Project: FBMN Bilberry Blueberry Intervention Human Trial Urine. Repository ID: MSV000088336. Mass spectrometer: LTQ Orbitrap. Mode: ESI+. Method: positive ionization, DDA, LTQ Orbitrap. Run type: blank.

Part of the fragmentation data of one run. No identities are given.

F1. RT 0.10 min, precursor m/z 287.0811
70.9210 4
143.0351 6
177.0674 100
189.1930 3
189.2116 5
189.2293 4
191.7721 7
200.9594 7
207.9006 5
263.1253 6

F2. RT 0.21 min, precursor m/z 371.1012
143.0359 9
189.1962 7
189.2181 9
191.7705 9
200.9611 11
207.8985 6
263.1201 9
283.6855 19
343.6679 9
355.0702 100

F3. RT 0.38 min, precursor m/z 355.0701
143.0311 13
173.0672 21
189.2319 13
200.9578 18
263.1089 17
266.9993 40
268.9787 19
285.0099 100
341.3293 47
353.1966 32

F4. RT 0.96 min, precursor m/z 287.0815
88.9027 5
143.0322 5
177.0674 100
189.2186 6
189.2417 7
200.0313 5
200.9607 8
207.8997 7
263.0663 4
263.1239 5

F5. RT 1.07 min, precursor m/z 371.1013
143.0301 11
173.0671 13
189.2141 7
189.2231 8
200.9610 11
263.1250 9
341.3656 29
343.6697 9
353.1957 19
355.0696 100

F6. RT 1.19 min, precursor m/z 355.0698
143.0384 15
191.7734 15
200.9603 15
263.1206 14
267.0000 38
268.9788 16
283.6848 28
285.0097 100
341.3535 42
343.6625 14

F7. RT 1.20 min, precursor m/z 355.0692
143.0356 12
191.7701 14
200.9605 19
263.1187 13
266.9993 29
268.9790 19
283.6851 31
285.0094 100
341.3284 50
343.6686 13

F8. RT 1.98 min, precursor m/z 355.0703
143.0337 12
189.2205 12
189.2337 11
200.9614 11
263.1400 11
266.9993 42
268.9782 16
285.0100 100
341.3206 38
343.6912 10

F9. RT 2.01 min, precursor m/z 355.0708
143.0328 12
189.2121 10
189.2369 12
200.9609 12
263.1231 11
266.9995 38
268.9786 16
285.0096 100
341.3464 36
343.6721 11

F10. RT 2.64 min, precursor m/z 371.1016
143.0359 5
173.0744 6
189.2087 6
200.0380 4
200.9540 7
263.1294 6
341.3533 20
343.6778 5
353.2095 9
355.0696 100

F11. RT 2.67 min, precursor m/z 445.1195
143.0361 11
191.7718 8
200.0343 7
200.9557 12
263.1339 8
341.0202 12
341.3445 21
341.3858 24
359.0247 10
429.0884 100

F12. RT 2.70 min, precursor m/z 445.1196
143.0415 10
189.2397 10
200.0392 9
200.9556 9
263.1277 11
341.0174 10
341.3575 24
341.3963 10
343.6744 9
429.0884 100

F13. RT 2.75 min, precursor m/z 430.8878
143.0323 17
189.2089 14
200.9562 19
208.9530 32
210.9512 15
318.9233 37
320.9191 100
341.3631 50
343.0150 14
343.6764 14

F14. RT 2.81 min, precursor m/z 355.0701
143.0279 11
189.2039 15
200.9559 18
263.1259 9
266.9995 38
268.9777 13
285.0093 100
313.0753 9
341.3722 34
343.6750 12

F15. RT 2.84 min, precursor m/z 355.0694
143.0313 13
200.9570 16
207.9061 11
263.1307 13
266.9991 39
268.9784 14
285.0095 100
313.0833 10
341.4028 48
343.6780 14

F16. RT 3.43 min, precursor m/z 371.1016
143.0458 8
189.2166 7
191.7853 7
200.9606 9
207.9000 5
263.1227 8
341.2946 5
341.3387 21
343.6679 6
355.0697 100

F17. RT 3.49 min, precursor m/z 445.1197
143.0422 10
189.2251 10
191.7787 9
200.9590 9
283.6851 16
341.0154 13
341.3734 29
343.6752 9
359.0270 7
429.0886 100

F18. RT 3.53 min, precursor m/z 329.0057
98.9836 17
143.0410 23
174.9920 22
189.2034 21
190.9916 72
191.7773 16
200.9623 18
251.0002 40
252.9971 100
263.1331 17

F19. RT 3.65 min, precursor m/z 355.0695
143.0380 15
189.1826 13
191.7744 13
200.9570 17
263.1193 14
266.9987 33
268.9792 18
285.0096 100
341.3950 42
343.6646 14

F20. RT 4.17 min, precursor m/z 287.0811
68.0733 6
68.0893 10
68.1004 9
143.0375 5
177.0674 100
189.1080 5
189.1870 5
191.7726 5
200.9550 6
263.1252 6

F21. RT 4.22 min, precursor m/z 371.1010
143.0295 11
189.1318 6
189.2047 7
200.0332 7
200.9539 12
207.8977 8
263.1184 10
341.3464 27
343.6659 9
355.0699 100

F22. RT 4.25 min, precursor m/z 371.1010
143.0327 10
189.1128 7
189.1482 8
189.1750 7
189.2206 7
200.9559 14
263.1306 10
341.3484 27
343.6783 8
355.0697 100

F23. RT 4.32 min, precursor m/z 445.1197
143.0416 10
156.9894 9
189.1424 9
191.7782 15
200.9563 13
207.8915 11
263.1121 13
341.3745 40
343.6555 11
429.0886 100

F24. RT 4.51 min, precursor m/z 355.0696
143.0489 18
189.1717 21
191.7864 20
200.9564 21
263.1173 14
266.9990 42
268.9803 13
285.0099 100
341.3797 54
343.6636 18

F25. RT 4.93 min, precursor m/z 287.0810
68.0896 4
68.0968 5
143.0395 4
177.0673 100
189.1562 4
189.1903 5
189.2290 7
191.7751 5
200.9568 6
263.1219 4

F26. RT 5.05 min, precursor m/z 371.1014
143.0431 12
189.1108 10
189.1420 9
189.2232 9
191.7796 13
200.9593 13
263.1361 11
341.3772 32
343.6868 13
355.0702 100

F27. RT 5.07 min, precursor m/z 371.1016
143.0405 15
189.1682 16
191.7773 14
200.0414 9
200.9574 15
263.1265 12
307.7001 9
341.3892 40
343.6754 13
355.0695 100

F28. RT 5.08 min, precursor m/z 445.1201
143.0435 14
189.1170 17
189.2020 18
191.7815 16
200.9546 16
263.1471 14
341.0217 13
341.3832 52
343.7017 16
429.0886 100

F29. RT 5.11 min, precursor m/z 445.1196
189.0993 18
189.1339 18
189.1856 13
200.9552 15
263.1393 16
341.0211 13
341.3954 46
343.6909 17
353.2553 13
429.0881 100

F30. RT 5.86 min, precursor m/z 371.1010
143.0445 15
189.2078 15
191.7817 16
200.9528 17
207.9118 10
263.1401 15
341.4131 47
343.6885 17
348.9418 11
355.0695 100

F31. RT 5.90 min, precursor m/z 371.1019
143.0310 12
189.1839 10
189.2017 11
189.2169 15
200.9552 15
207.9007 9
263.1224 15
312.9113 10
343.6703 13
355.0698 100

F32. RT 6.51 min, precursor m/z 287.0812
68.0951 4
70.9215 5
76.9191 3
126.8601 3
143.0310 6
177.0674 100
200.0416 4
200.9588 7
207.9156 4
263.1419 5

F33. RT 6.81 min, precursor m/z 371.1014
143.0293 14
189.1152 16
189.1329 12
189.1880 13
200.9613 20
207.9105 14
263.1361 14
341.4084 47
343.6912 18
355.0701 100

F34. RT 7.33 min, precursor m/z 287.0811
68.0912 4
68.0983 6
143.0372 6
177.0674 100
189.1842 6
191.7719 7
200.0464 5
200.9613 7
207.9094 5
263.1379 6

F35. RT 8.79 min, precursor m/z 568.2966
191.7784 8
200.9637 7
231.1235 5
263.1163 5
313.0990 5
341.3876 20
343.6552 5
347.1703 100
467.7582 13
551.2700 23

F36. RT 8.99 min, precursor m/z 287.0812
88.9097 5
126.8519 4
143.0382 5
177.0673 100
189.2332 7
191.7738 4
200.0458 5
200.9609 6
207.9153 5
263.1405 5

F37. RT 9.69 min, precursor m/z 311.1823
143.0474 2
191.7866 2
200.9610 3
237.1121 48
255.1227 40
263.1243 2
293.1745 100

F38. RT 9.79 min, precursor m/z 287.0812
70.9210 5
88.9083 3
126.8622 4
143.0598 3
177.0674 100
189.1980 3
200.0428 4
200.9613 6
207.9045 4
263.1324 5

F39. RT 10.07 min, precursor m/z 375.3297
90.8715 8
143.0286 12
200.9662 13
207.9014 8
211.2056 24
263.1257 8
313.0345 9
313.2370 100
341.3565 10
343.6704 9

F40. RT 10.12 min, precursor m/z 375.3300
126.8379 11
126.8800 10
143.0331 16
200.9647 19
207.9007 12
211.2056 23
263.1245 12
307.6790 10
313.2365 100
343.6719 11

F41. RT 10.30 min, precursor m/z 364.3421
143.0392 14
189.2451 11
191.7744 17
200.0464 11
200.9656 16
263.1317 13
307.6920 9
343.6834 12
347.3158 100
353.2127 10

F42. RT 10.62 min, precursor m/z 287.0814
88.9108 11
143.0305 7
143.0414 10
177.0673 100
191.7785 11
200.0496 8
200.9671 16
207.9166 9
263.1423 17
283.6849 27

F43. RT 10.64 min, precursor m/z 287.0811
88.9112 5
90.8631 6
143.0401 8
177.0674 100
189.2373 7
191.7750 8
200.0490 5
200.9670 9
207.9190 6
263.1445 5

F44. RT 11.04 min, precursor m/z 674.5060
191.7720 7
200.0532 5
200.9677 7
243.2342 7
263.1317 6
343.6808 7
467.7856 19
503.3055 10
572.1427 15
657.4794 100

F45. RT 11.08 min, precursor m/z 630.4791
200.9681 6
207.9085 4
243.2329 5
287.2594 5
343.6837 6
459.2837 7
467.7865 11
474.9316 5
572.1365 9
613.4519 100

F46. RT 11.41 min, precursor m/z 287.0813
70.9214 6
76.9199 5
88.9117 5
126.8425 5
126.8573 4
143.0314 7
177.0674 100
200.0509 5
200.9684 9
263.1345 9

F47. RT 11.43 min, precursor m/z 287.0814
70.9215 9
126.8327 10
126.8653 8
126.8814 8
143.0299 14
177.0676 100
200.0474 7
200.9689 14
207.9109 8
263.1390 10
